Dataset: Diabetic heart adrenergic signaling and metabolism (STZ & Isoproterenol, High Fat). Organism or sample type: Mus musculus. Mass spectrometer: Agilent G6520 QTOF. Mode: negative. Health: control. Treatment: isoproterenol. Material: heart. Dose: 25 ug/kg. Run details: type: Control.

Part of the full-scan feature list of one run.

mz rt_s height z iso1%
675.468 1952 9.8e2 - -
780.529 1952 8.4e2 - -
284.255 1953 7.7e2 - -
780.512 1954 8.5e2 - -
329.236 1955 1.6e3 - -
600.213 1955 1.4e3 - -
741.501 1956 3.1e3 - -
693.954 1957 7.8e2 - -
247.036 1958 1.2e3 - -
691.955 1959 8.5e2 - -
798.502 1959 8.4e2 - -
256.225 1960 1.3e3 - -
755.465 1960 1.3e3 - -
285.087 1960 1.2e3 - -
816.528 1961 8.8e2 - -
682.563 1963 9.2e2 - -
779.524 1963 9.0e2 - -
233.032 1963 8.5e2 - -
809.553 1964 1.4e3 - -
675.481 1965 8.5e2 - -
897.575 1966 2.0e3 - -
651.451 1967 1.1e3 - -
674.464 1967 9.0e2 - -
742.507 1968 1.1e3 1 40
728.512 1968 8.6e2 - -
592.546 1971 2.8e3 - -
248.963 1971 1.4e3 - -
840.542 1972 2.0e3 1 57
885.520 1973 2.5e3 - -
465.108 1973 1.1e3 - -
1112.944 1973 8.5e2 - -
479.155 1973 8.4e2 - -
760.510 1974 1.1e3 - -
802.526 1975 1.2e3 - -
886.525 1976 1.6e3 - -
637.185 1977 9.8e2 - -
742.499 1977 8.5e2 - -
808.552 1978 2.8e3 - -
781.483 1978 1.0e3 - -
519.091 1978 9.3e2 - -
